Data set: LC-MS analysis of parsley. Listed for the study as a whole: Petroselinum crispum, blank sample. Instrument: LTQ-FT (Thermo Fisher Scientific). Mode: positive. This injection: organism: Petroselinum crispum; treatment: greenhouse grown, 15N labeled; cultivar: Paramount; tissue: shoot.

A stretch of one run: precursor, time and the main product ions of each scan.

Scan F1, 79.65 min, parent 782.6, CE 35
msms = [
    (271.0, 36),
    (295.3, 32),
    (297.4, 19),
    (325.7, 39),
    (391.4, 20),
    (395.5, 22),
    (403.1, 58),
    (417.4, 20),
    (421.1, 35),
    (493.3, 20),
    (517.8, 21),
    (521.5, 39),
    (621.6, 40),
    (649.4, 37),
    (681.6, 29),
    (703.0, 29),
    (723.4, 19),
    (765.3, 100)
]

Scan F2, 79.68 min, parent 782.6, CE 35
msms = [
    (237.2, 26),
    (271.2, 39),
    (283.4, 16),
    (337.6, 17),
    (403.2, 24),
    (433.3, 18),
    (519.1, 34),
    (523.1, 31),
    (539.3, 56),
    (561.1, 37),
    (569.4, 16),
    (600.4, 23),
    (621.5, 36),
    (651.9, 31),
    (677.8, 22),
    (707.2, 28),
    (723.5, 32),
    (765.4, 100)
]

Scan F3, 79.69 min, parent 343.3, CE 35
msms = [
    (307.2, 4),
    (314.3, 3),
    (325.2, 100)
]

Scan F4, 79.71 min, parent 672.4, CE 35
msms = [
    (271.1, 17),
    (284.1, 14),
    (293.0, 55),
    (336.3, 14),
    (345.2, 18),
    (358.0, 22),
    (403.1, 23),
    (475.3, 21),
    (490.8, 15),
    (541.2, 21),
    (542.5, 38),
    (587.1, 100),
    (614.4, 12),
    (629.2, 72),
    (637.4, 25),
    (640.3, 25),
    (654.2, 33),
    (655.1, 22)
]

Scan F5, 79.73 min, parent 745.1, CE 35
msms = [
    (310.5, 1),
    (553.7, 1),
    (572.1, 3),
    (674.0, 4),
    (686.0, 1),
    (690.9, 1),
    (703.4, 11),
    (704.0, 100),
    (720.8, 2),
    (721.6, 15),
    (724.6, 1)
]

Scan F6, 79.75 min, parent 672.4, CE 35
msms = [
    (235.2, 13),
    (293.0, 40),
    (313.1, 16),
    (314.2, 16),
    (331.2, 28),
    (447.3, 22),
    (452.3, 15),
    (475.4, 38),
    (512.2, 13),
    (584.6, 14),
    (587.3, 36),
    (614.6, 14),
    (622.3, 24),
    (629.3, 33),
    (637.0, 48),
    (640.4, 51),
    (654.0, 20),
    (654.9, 100)
]

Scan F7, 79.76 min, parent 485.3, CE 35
msms = [
    (181.1, 38),
    (194.9, 53),
    (209.1, 28),
    (247.1, 30),
    (283.3, 38),
    (295.3, 70),
    (309.1, 29),
    (313.3, 28),
    (326.4, 32),
    (341.0, 34),
    (355.2, 36),
    (369.2, 30),
    (397.1, 56),
    (409.2, 30),
    (427.1, 63),
    (453.5, 36),
    (467.4, 100),
    (468.5, 57)
]

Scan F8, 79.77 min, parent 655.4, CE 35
msms = [
    (267.8, 27),
    (321.0, 28),
    (377.1, 21),
    (419.3, 20),
    (431.0, 29),
    (480.2, 21),
    (483.3, 27),
    (491.1, 100),
    (509.3, 28),
    (517.5, 23),
    (525.5, 35),
    (551.2, 34),
    (595.8, 23),
    (609.3, 29),
    (620.3, 29),
    (625.2, 26),
    (636.3, 27),
    (637.3, 69)
]

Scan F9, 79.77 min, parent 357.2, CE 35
msms = [
    (161.2, 3),
    (165.0, 12),
    (177.2, 5),
    (200.8, 3),
    (219.0, 3),
    (225.2, 3),
    (252.9, 4),
    (263.2, 4),
    (271.2, 3),
    (279.1, 7),
    (283.2, 6),
    (297.4, 6),
    (310.6, 5),
    (311.2, 3),
    (314.9, 6),
    (325.1, 6),
    (338.6, 63),
    (339.3, 100)
]

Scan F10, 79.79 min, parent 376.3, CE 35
msms = [
    (148.2, 13),
    (156.1, 12),
    (157.1, 28),
    (169.3, 14),
    (228.3, 24),
    (237.2, 15),
    (267.0, 22),
    (286.6, 32),
    (313.4, 40),
    (318.2, 12),
    (320.2, 17),
    (323.3, 17),
    (327.5, 24),
    (340.0, 15),
    (341.2, 81),
    (358.2, 100),
    (359.3, 40),
    (370.9, 18)
]

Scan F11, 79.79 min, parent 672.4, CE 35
msms = [
    (225.1, 40),
    (275.4, 22),
    (295.2, 26),
    (348.4, 39),
    (425.4, 38),
    (428.2, 30),
    (433.4, 46),
    (436.1, 33),
    (479.0, 34),
    (513.5, 29),
    (551.9, 67),
    (587.2, 81),
    (611.3, 32),
    (629.2, 42),
    (640.3, 100),
    (647.5, 22),
    (654.3, 83),
    (655.3, 52)
]

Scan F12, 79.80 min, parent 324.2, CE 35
msms = [
    (212.1, 3),
    (268.1, 100),
    (306.2, 1)
]

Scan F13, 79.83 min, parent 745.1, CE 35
msms = [
    (499.9, 1),
    (572.0, 1),
    (599.9, 1),
    (668.1, 1),
    (673.2, 1),
    (673.9, 2),
    (685.6, 1),
    (686.4, 1),
    (703.9, 100),
    (720.7, 5),
    (721.6, 12),
    (722.5, 1),
    (726.5, 2)
]

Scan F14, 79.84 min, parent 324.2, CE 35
msms = [
    (212.1, 3),
    (268.2, 100),
    (306.4, 1)
]

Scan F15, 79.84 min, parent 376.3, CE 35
msms = [
    (169.0, 14),
    (202.1, 21),
    (245.0, 13),
    (261.3, 23),
    (285.2, 30),
    (288.1, 16),
    (306.3, 15),
    (312.6, 30),
    (313.3, 16),
    (314.4, 24),
    (316.1, 15),
    (317.0, 15),
    (320.2, 49),
    (331.7, 17),
    (341.1, 52),
    (345.3, 12),
    (358.4, 100),
    (359.2, 71)
]

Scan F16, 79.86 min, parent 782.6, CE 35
msms = [
    (263.5, 30),
    (285.5, 39),
    (340.0, 34),
    (350.3, 33),
    (353.2, 29),
    (363.2, 38),
    (399.1, 35),
    (488.8, 43),
    (502.3, 52),
    (520.2, 40),
    (520.9, 29),
    (534.4, 63),
    (579.2, 39),
    (651.2, 100),
    (652.3, 32),
    (668.8, 72),
    (736.6, 28),
    (754.3, 28)
]

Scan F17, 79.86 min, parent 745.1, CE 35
msms = [
    (425.3, 2),
    (465.0, 3),
    (469.5, 2),
    (497.2, 2),
    (514.6, 2),
    (572.1, 3),
    (573.2, 2),
    (613.9, 2),
    (655.3, 2),
    (676.2, 2),
    (685.0, 2),
    (698.4, 2),
    (703.3, 6),
    (704.0, 100),
    (721.4, 19),
    (722.2, 3),
    (726.4, 7),
    (727.4, 3)
]

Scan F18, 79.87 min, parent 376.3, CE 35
msms = [
    (123.0, 17),
    (141.1, 13),
    (165.0, 14),
    (269.0, 18),
    (284.3, 19),
    (295.6, 29),
    (301.9, 13),
    (313.3, 35),
    (320.1, 37),
    (327.4, 46),
    (333.4, 28),
    (340.0, 18),
    (341.1, 22),
    (348.6, 18),
    (358.4, 100),
    (359.2, 27),
    (367.7, 33),
    (376.4, 23)
]

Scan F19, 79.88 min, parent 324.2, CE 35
msms = [
    (212.1, 3),
    (268.2, 100)
]

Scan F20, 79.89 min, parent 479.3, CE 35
msms = [
    (245.2, 2),
    (263.2, 4),
    (307.2, 2),
    (337.3, 84),
    (416.6, 1),
    (417.2, 4),
    (421.3, 2),
    (461.2, 100),
    (462.0, 1)
]

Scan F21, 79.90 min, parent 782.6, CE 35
msms = [
    (234.0, 55),
    (277.5, 54),
    (294.5, 33),
    (326.9, 36),
    (354.3, 73),
    (382.6, 41),
    (396.3, 37),
    (452.1, 34),
    (492.2, 62),
    (502.4, 34),
    (508.4, 31),
    (582.1, 79),
    (602.6, 34),
    (717.8, 38),
    (722.1, 53),
    (728.0, 51),
    (735.8, 57),
    (764.7, 100)
]

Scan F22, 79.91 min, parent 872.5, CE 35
msms = [
    (271.8, 18),
    (276.3, 7),
    (311.4, 8),
    (367.3, 7),
    (424.4, 8),
    (425.2, 10),
    (499.6, 18),
    (502.3, 13),
    (550.6, 9),
    (564.6, 6),
    (583.3, 9),
    (639.2, 18),
    (657.3, 33),
    (662.3, 22),
    (675.3, 100),
    (692.2, 12),
    (827.9, 8),
    (831.9, 17)
]

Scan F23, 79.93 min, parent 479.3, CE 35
msms = [
    (217.2, 1),
    (263.3, 5),
    (307.4, 1),
    (337.3, 68),
    (338.5, 1),
    (417.1, 5),
    (419.3, 2),
    (421.4, 2),
    (435.1, 1),
    (461.2, 100)
]

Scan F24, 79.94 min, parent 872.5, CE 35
msms = [
    (403.3, 9),
    (425.2, 9),
    (435.0, 7),
    (465.6, 8),
    (499.5, 40),
    (500.3, 12),
    (501.3, 7),
    (514.9, 7),
    (536.5, 8),
    (594.3, 11),
    (622.4, 7),
    (639.3, 12),
    (657.2, 100),
    (675.5, 91),
    (750.2, 9),
    (754.3, 14),
    (782.1, 7),
    (840.5, 11)
]

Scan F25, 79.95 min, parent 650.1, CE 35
msms = [
    (263.4, 27),
    (271.1, 59),
    (272.2, 20),
    (313.2, 19),
    (329.3, 32),
    (335.3, 19),
    (343.1, 19),
    (405.3, 26),
    (415.3, 18),
    (441.1, 18),
    (571.0, 24),
    (572.9, 25),
    (575.3, 53),
    (587.7, 20),
    (589.0, 20),
    (598.6, 38),
    (631.5, 100),
    (632.5, 54)
]

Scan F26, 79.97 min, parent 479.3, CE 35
msms = [
    (245.1, 2),
    (263.3, 4),
    (307.3, 4),
    (337.3, 88),
    (365.1, 1),
    (417.0, 6),
    (419.3, 2),
    (421.3, 3),
    (449.3, 2),
    (458.0, 1),
    (461.2, 100),
    (462.0, 1)
]

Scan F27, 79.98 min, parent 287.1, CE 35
msms = [
    (143.1, 2),
    (145.1, 4),
    (201.1, 4),
    (203.0, 100),
    (215.0, 2),
    (269.1, 2),
    (287.1, 2)
]

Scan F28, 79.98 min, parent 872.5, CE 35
msms = [
    (363.8, 7),
    (466.9, 7),
    (469.2, 9),
    (499.4, 13),
    (535.1, 9),
    (545.3, 14),
    (565.3, 13),
    (583.3, 11),
    (592.4, 10),
    (603.4, 9),
    (621.2, 30),
    (639.2, 19),
    (656.9, 32),
    (657.5, 100),
    (675.3, 92),
    (675.9, 11),
    (788.4, 9),
    (819.4, 19)
]

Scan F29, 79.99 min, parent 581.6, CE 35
msms = [
    (347.1, 20),
    (351.2, 24),
    (373.3, 20),
    (374.3, 31),
    (395.2, 25),
    (397.4, 29),
    (417.2, 32),
    (419.3, 47),
    (465.2, 20),
    (467.6, 27),
    (489.6, 20),
    (491.5, 30),
    (499.2, 23),
    (521.3, 59),
    (537.5, 44),
    (545.4, 43),
    (563.2, 100),
    (564.4, 60)
]

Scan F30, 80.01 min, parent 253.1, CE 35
msms = [
    (128.9, 11),
    (151.0, 100),
    (152.1, 6),
    (167.0, 5),
    (171.0, 3),
    (185.3, 3),
    (193.0, 3),
    (195.1, 3),
    (197.2, 5),
    (207.1, 4),
    (209.2, 4),
    (211.2, 8),
    (217.1, 6),
    (224.0, 3),
    (225.2, 18),
    (235.2, 34),
    (238.1, 25),
    (253.1, 69)
]

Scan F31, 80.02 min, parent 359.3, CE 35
msms = [
    (102.1, 2),
    (106.0, 5),
    (251.3, 5),
    (264.9, 2),
    (266.8, 2),
    (271.1, 3),
    (275.2, 1),
    (298.3, 1),
    (299.1, 3),
    (303.6, 2),
    (305.4, 2),
    (312.3, 2),
    (313.4, 3),
    (314.4, 6),
    (315.4, 1),
    (323.4, 4),
    (340.4, 100),
    (341.4, 72)
]

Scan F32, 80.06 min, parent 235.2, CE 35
msms = [
    (105.0, 34),
    (123.0, 100),
    (179.1, 2),
    (217.2, 1)
]

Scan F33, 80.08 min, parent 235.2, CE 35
msms = [
    (95.0, 1),
    (104.9, 33),
    (123.0, 100),
    (179.1, 2)
]

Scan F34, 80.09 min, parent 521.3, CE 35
msms = [
    (185.1, 100),
    (272.2, 1),
    (335.4, 4),
    (503.4, 67)
]

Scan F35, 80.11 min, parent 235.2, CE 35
msms = [
    (95.0, 1),
    (104.9, 37),
    (123.0, 100),
    (179.2, 1)
]

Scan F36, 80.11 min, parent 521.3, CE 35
msms = [
    (184.1, 3),
    (185.1, 100),
    (335.4, 2),
    (485.4, 1),
    (503.4, 58)
]

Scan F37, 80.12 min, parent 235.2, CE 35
msms = [
    (95.1, 1),
    (96.0, 2),
    (104.9, 37),
    (105.9, 36),
    (123.0, 100),
    (124.0, 96),
    (151.1, 3),
    (166.0, 34),
    (180.1, 2),
    (218.2, 1),
    (221.1, 2)
]

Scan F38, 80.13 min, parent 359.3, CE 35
msms = [
    (105.9, 4),
    (151.0, 1),
    (191.1, 1),
    (247.1, 1),
    (251.2, 2),
    (265.4, 1),
    (271.2, 3),
    (273.3, 2),
    (295.3, 1),
    (296.3, 1),
    (313.3, 2),
    (314.3, 4),
    (315.4, 4),
    (323.2, 4),
    (337.5, 1),
    (340.4, 100),
    (341.4, 61),
    (342.3, 1)
]

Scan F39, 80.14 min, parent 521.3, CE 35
msms = [
    (185.1, 100),
    (463.3, 1),
    (503.4, 61)
]

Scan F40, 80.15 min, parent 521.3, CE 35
msms = [
    (185.0, 100),
    (186.1, 19),
    (486.3, 1),
    (504.4, 81)
]

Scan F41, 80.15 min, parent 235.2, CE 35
msms = [
    (95.0, 1),
    (104.9, 33),
    (106.0, 32),
    (123.0, 98),
    (124.0, 100),
    (151.1, 2),
    (166.0, 23)
]

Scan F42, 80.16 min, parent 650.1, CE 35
msms = [
    (255.4, 30),
    (267.2, 25),
    (271.1, 69),
    (274.8, 29),
    (294.8, 27),
    (329.1, 29),
    (397.4, 37),
    (423.4, 32),
    (489.3, 32),
    (533.0, 35),
    (543.1, 30),
    (589.3, 46),
    (590.3, 36),
    (591.6, 51),
    (593.3, 93),
    (613.4, 24),
    (631.4, 100),
    (632.3, 36)
]

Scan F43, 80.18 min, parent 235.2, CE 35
msms = [
    (104.9, 35),
    (106.1, 33),
    (123.0, 91),
    (124.0, 100),
    (166.1, 16),
    (180.1, 1)
]

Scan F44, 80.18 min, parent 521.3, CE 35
msms = [
    (185.0, 100),
    (186.1, 22),
    (336.3, 2),
    (504.4, 82)
]

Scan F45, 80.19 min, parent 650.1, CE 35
msms = [
    (227.2, 34),
    (271.5, 37),
    (302.9, 32),
    (333.2, 38),
    (338.9, 28),
    (343.1, 29),
    (407.2, 65),
    (446.5, 33),
    (455.3, 51),
    (461.7, 34),
    (463.5, 55),
    (487.6, 91),
    (575.4, 33),
    (613.4, 78),
    (614.1, 32),
    (617.3, 44),
    (631.5, 100),
    (632.2, 64)
]

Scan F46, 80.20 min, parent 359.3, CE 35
msms = [
    (106.0, 6),
    (167.0, 1),
    (191.2, 2),
    (211.4, 1),
    (251.2, 2),
    (265.4, 1),
    (286.3, 1),
    (296.5, 2),
    (297.2, 1),
    (299.3, 2),
    (314.4, 5),
    (317.2, 1),
    (323.2, 2),
    (331.3, 2),
    (340.4, 100),
    (341.3, 61)
]

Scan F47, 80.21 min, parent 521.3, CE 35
msms = [
    (185.0, 100),
    (186.1, 21),
    (504.4, 74)
]

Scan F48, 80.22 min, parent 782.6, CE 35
msms = [
    (277.5, 69),
    (321.1, 70),
    (336.5, 75),
    (357.2, 39),
    (365.1, 91),
    (366.4, 38),
    (385.0, 36),
    (400.9, 35),
    (503.8, 40),
    (519.0, 100),
    (519.6, 35),
    (557.1, 37),
    (565.4, 36),
    (633.4, 63),
    (651.0, 71),
    (652.7, 54),
    (748.1, 53),
    (765.2, 84)
]

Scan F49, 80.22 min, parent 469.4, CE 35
msms = [
    (175.1, 9),
    (217.1, 10),
    (235.2, 100),
    (263.2, 9),
    (337.1, 24),
    (349.2, 9),
    (353.4, 14),
    (377.4, 10),
    (381.4, 11),
    (391.4, 12),
    (393.1, 13),
    (395.2, 15),
    (397.1, 11),
    (410.7, 17),
    (423.1, 30),
    (427.2, 10),
    (428.2, 18),
    (451.2, 46)
]

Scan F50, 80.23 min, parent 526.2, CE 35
msms = [
    (199.1, 14),
    (214.8, 17),
    (220.5, 15),
    (237.2, 15),
    (287.1, 20),
    (308.2, 21),
    (327.2, 18),
    (351.3, 14),
    (398.3, 14),
    (424.7, 15),
    (446.3, 20),
    (463.3, 22),
    (467.7, 18),
    (490.2, 23),
    (493.8, 27),
    (502.5, 15),
    (508.2, 100),
    (509.1, 36)
]

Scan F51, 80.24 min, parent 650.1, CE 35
msms = [
    (219.0, 18),
    (225.2, 13),
    (367.2, 16),
    (373.1, 16),
    (415.5, 18),
    (419.7, 15),
    (425.5, 15),
    (438.3, 14),
    (487.7, 17),
    (504.3, 15),
    (543.5, 17),
    (578.8, 25),
    (582.1, 22),
    (590.5, 13),
    (605.6, 31),
    (621.3, 19),
    (631.4, 100),
    (632.5, 32)
]

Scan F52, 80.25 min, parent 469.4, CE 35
msms = [
    (235.2, 100),
    (237.1, 4),
    (267.4, 8),
    (279.3, 5),
    (281.4, 5),
    (285.0, 8),
    (321.0, 5),
    (330.5, 10),
    (351.5, 5),
    (377.4, 5),
    (383.3, 11),
    (404.0, 6),
    (409.3, 16),
    (411.3, 10),
    (419.4, 4),
    (423.3, 4),
    (435.4, 6),
    (451.2, 52)
]

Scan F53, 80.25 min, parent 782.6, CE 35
msms = [
    (253.2, 33),
    (270.9, 48),
    (317.2, 39),
    (321.2, 36),
    (357.3, 62),
    (404.0, 32),
    (449.3, 39),
    (519.2, 51),
    (551.3, 33),
    (556.1, 27),
    (621.3, 78),
    (651.2, 89),
    (673.6, 42),
    (679.1, 30),
    (748.2, 29),
    (751.5, 41),
    (760.0, 50),
    (765.4, 100)
]

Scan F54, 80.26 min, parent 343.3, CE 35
msms = [
    (151.0, 3),
    (205.0, 4),
    (243.2, 2),
    (257.2, 1),
    (307.3, 3),
    (314.4, 4),
    (315.3, 1),
    (324.5, 11),
    (325.3, 100)
]

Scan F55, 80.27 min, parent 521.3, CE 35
msms = [
    (185.0, 100),
    (186.0, 40),
    (187.1, 30),
    (200.9, 1),
    (271.1, 1),
    (319.3, 2),
    (335.1, 2),
    (337.3, 2),
    (350.5, 1),
    (351.3, 2),
    (393.4, 2),
    (409.4, 2),
    (435.1, 2),
    (463.5, 3),
    (467.1, 1),
    (504.3, 1),
    (505.4, 92),
    (506.6, 2)
]

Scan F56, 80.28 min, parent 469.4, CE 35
msms = [
    (179.1, 8),
    (203.1, 5),
    (235.2, 100),
    (281.2, 3),
    (307.2, 5),
    (327.5, 4),
    (337.2, 5),
    (341.3, 5),
    (351.3, 3),
    (355.2, 6),
    (381.0, 4),
    (395.3, 3),
    (409.2, 4),
    (411.0, 8),
    (425.2, 6),
    (428.1, 5),
    (445.7, 4),
    (451.3, 36)
]

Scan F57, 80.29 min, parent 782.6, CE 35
msms = [
    (278.7, 40),
    (279.8, 35),
    (321.9, 37),
    (337.2, 73),
    (339.3, 35),
    (365.3, 37),
    (378.3, 46),
    (381.1, 72),
    (405.0, 41),
    (503.6, 40),
    (531.6, 38),
    (621.2, 51),
    (651.2, 100),
    (723.4, 47),
    (738.2, 38),
    (765.2, 98),
    (766.5, 39),
    (769.9, 41)
]

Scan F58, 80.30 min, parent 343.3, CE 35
msms = [
    (151.1, 2),
    (205.2, 4),
    (243.1, 2),
    (247.3, 1),
    (307.2, 3),
    (314.4, 2),
    (325.2, 100)
]

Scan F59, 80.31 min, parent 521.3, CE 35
msms = [
    (185.0, 84),
    (186.1, 37),
    (187.1, 29),
    (211.1, 1),
    (419.2, 2),
    (434.8, 1),
    (441.5, 1),
    (463.4, 2),
    (487.3, 1),
    (503.4, 7),
    (504.3, 1),
    (505.5, 100)
]

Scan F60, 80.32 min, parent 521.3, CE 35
msms = [
    (185.1, 92),
    (186.0, 32),
    (187.0, 24),
    (393.2, 1),
    (421.4, 1),
    (423.3, 1),
    (435.3, 1),
    (463.4, 2),
    (503.4, 3),
    (505.4, 100),
    (506.1, 1)
]
